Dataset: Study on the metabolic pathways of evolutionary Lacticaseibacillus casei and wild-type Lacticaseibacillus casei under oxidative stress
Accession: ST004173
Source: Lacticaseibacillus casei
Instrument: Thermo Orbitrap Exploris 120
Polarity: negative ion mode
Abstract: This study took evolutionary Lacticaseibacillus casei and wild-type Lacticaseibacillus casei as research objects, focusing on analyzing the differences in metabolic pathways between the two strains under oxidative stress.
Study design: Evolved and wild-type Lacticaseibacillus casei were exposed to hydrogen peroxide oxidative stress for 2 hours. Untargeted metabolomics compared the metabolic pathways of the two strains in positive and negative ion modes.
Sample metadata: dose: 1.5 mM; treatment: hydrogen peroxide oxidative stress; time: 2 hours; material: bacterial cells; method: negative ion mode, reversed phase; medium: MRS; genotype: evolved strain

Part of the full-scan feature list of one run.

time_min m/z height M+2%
0.61 396.992 1.8e7 -
0.61 326.109 1.0e7 -
0.61 198.918 8.1e6 -
0.61 330.879 8.0e6 -
0.61 434.864 7.8e6 -
0.61 266.005 7.2e6 -
0.61 214.049 6.8e6 -
0.61 189.052 6.0e6 -
0.61 467.035 5.7e6 -
0.61 532.842 5.4e6 -
0.61 412.966 5.2e6 -
0.61 450.839 4.6e6 -
0.61 266.088 4.1e6 -
0.61 219.062 3.9e6 -
0.61 88.040 3.8e6 -
0.62 167.997 1.1e7 -
0.62 354.073 9.6e6 -
0.62 275.017 8.0e6 -
0.62 230.007 7.2e6 -
0.62 294.083 6.4e6 -
0.62 364.065 4.7e6 -
0.62 510.860 4.2e6 -
0.62 334.055 4.0e6 -
0.62 244.023 3.5e7 3
0.62 348.070 1.4e7 -
0.62 763.192 1.2e7 -
0.62 452.050 5.9e6 -
0.62 344.102 4.9e6 -
0.62 262.016 4.3e6 -
0.63 277.033 7.3e8 2
0.63 438.102 2.9e7 -
0.63 536.079 1.1e7 -
0.63 376.102 4.7e6 31
0.63 457.097 4.3e6 -
0.63 280.104 3.9e6 -
0.63 225.062 5.7e7 -
0.63 89.024 4.2e7 -
0.63 308.099 1.5e7 -
0.63 119.035 1.4e7 -
0.63 406.076 1.4e7 -
0.63 223.046 1.1e7 -
0.63 101.024 1.0e7 -
0.63 71.014 9.1e6 -
0.63 143.035 6.8e6 -
0.63 362.086 5.9e6 -
0.63 378.080 5.2e6 -
0.63 375.010 4.6e6 -
0.64 215.033 4.9e8 34
0.64 195.051 2.7e8 2
0.64 699.116 7.5e6 -
0.64 507.979 7.1e6 -
0.64 96.970 4.4e8 1
0.64 176.936 1.7e8 -
0.64 165.041 1.4e8 2
0.64 78.959 4.8e7 -
0.64 209.030 2.5e7 -
0.64 601.139 1.8e7 9
0.64 203.067 1.7e7 -
0.64 259.022 1.0e7 -
0.64 194.947 3.4e8 2
0.64 293.028 1.5e7 -
0.64 263.017 1.5e7 -
0.64 161.046 1.2e7 -
0.64 113.024 1.1e7 -
0.64 226.065 5.2e6 -
0.64 94.981 4.3e6 -
0.65 439.086 1.1e8 5
0.65 179.056 1.1e8 2
0.65 292.923 6.5e7 -
0.65 89.024 3.6e7 -
0.65 383.100 1.2e7 -
0.65 390.900 8.6e6 -
0.65 399.095 6.9e6 -
0.65 356.999 4.1e6 -
0.65 537.063 5.1e7 5
0.65 135.030 2.0e7 -
0.65 353.089 1.8e7 -
0.65 369.084 1.3e7 -
0.65 339.074 1.1e7 -
0.65 278.011 8.7e6 -
0.65 635.040 7.7e6 -
0.65 428.857 6.4e6 -
0.65 195.992 6.1e6 -
0.65 402.011 4.5e6 -
0.65 158.925 4.5e6 -
0.65 352.093 4.2e6 -
0.65 226.003 4.0e6 -
0.66 377.086 3.1e7 34
0.66 387.114 7.2e6 -
0.66 88.988 6.7e6 -
0.66 330.050 5.4e6 -
0.66 163.025 3.9e6 -
0.66 132.946 1.7e7 -
0.66 412.883 1.7e7 -
0.66 354.061 1.0e7 -
0.66 245.043 6.7e6 18
0.66 134.943 6.0e6 -
0.66 210.008 5.3e6 -
0.66 657.022 4.6e6 -
0.66 98.956 4.5e6 -
0.66 559.045 4.3e6 -
0.66 233.007 4.1e6 -
0.66 270.029 3.9e6 -
0.67 149.009 1.1e7 -
0.68 216.919 6.0e6 -
0.68 197.808 4.0e6 -
0.68 105.019 3.0e7 -
0.68 149.046 1.6e7 -
0.68 274.105 1.2e7 -
0.68 421.006 8.2e6 -
0.68 181.018 4.4e6 -
0.68 372.083 3.8e6 -
0.69 207.015 2.1e7 -
0.69 323.029 1.7e7 -
0.69 444.034 6.3e6 -
0.69 420.023 6.1e6 -
0.69 322.045 1.7e7 -
0.70 260.089 4.6e6 -
0.70 216.099 4.3e6 -
0.70 346.056 1.5e7 -
0.70 376.103 4.3e6 -
0.71 193.035 4.3e7 1
0.71 278.125 1.1e7 -
0.71 362.051 9.6e6 -
0.71 75.009 8.1e6 -
0.71 231.099 6.8e6 13
0.71 215.067 6.2e6 -
0.71 305.018 5.2e6 -
0.71 242.078 4.5e6 -
0.71 245.114 4.0e6 -
0.71 133.014 4.2e7 1
0.71 185.057 5.7e6 -
0.72 111.009 6.8e6 -
0.73 78.959 9.3e6 -
0.73 87.009 6.6e6 -
0.73 113.025 6.3e6 -
0.74 103.004 5.6e6 -
0.74 277.033 4.0e7 -
0.75 113.025 5.5e6 -
0.75 75.009 4.2e6 -
0.75 216.919 1.3e7 -
0.75 101.024 7.9e6 -
0.76 194.937 1.2e7 -
0.76 277.024 8.9e6 -
0.76 439.075 4.7e6 -
0.77 96.960 3.1e8 5
0.77 216.909 2.5e7 -
0.77 78.959 1.1e7 -
0.77 192.023 5.6e7 2
0.77 194.928 2.8e7 -
0.77 173.009 1.1e7 -
0.77 232.883 6.9e6 -
0.78 111.009 4.4e7 -
0.78 310.969 1.9e7 6
0.78 405.029 4.4e6 -
0.79 191.020 8.0e8 -
0.79 288.987 3.6e7 4
0.79 326.943 4.3e6 -
0.79 87.009 8.0e6 -
0.79 113.024 5.2e6 -
0.80 240.018 9.1e6 -
0.80 75.009 5.0e6 -
0.81 420.995 6.4e6 -
0.81 515.056 6.0e6 -
0.82 323.029 2.2e7 3
0.84 89.024 1.5e8 -
0.85 75.009 6.0e6 -
0.85 101.024 5.8e6 -
0.85 208.974 5.4e6 -
0.85 201.038 4.5e6 -
0.85 187.001 4.2e6 -
0.85 269.088 3.1e7 2
0.85 78.959 4.2e6 -
0.86 89.024 3.5e8 1
0.86 133.014 7.7e6 -
0.86 87.009 6.2e6 -
0.89 128.035 2.9e7 1
0.89 308.099 7.8e6 3
0.90 101.024 5.6e6 -
0.92 103.004 1.1e7 -
0.92 87.009 6.0e6 -
0.93 322.045 1.9e7 3
0.93 346.056 2.8e7 -
0.93 242.078 5.3e6 -
0.94 323.029 4.3e7 2
0.94 362.051 3.4e7 -
0.94 305.018 1.9e7 -
0.94 460.017 4.0e6 -
0.94 185.057 3.9e6 -
0.95 89.024 1.1e9 1
0.95 515.056 1.0e8 5
0.95 554.078 6.4e7 4
0.95 538.083 5.3e7 4
0.95 497.045 1.7e7 -
0.95 686.087 6.2e6 -
0.95 670.091 5.8e6 -
0.95 709.114 4.6e6 -
0.95 652.082 4.5e6 -
0.95 444.023 3.8e6 -
0.95 191.020 3.5e9 2
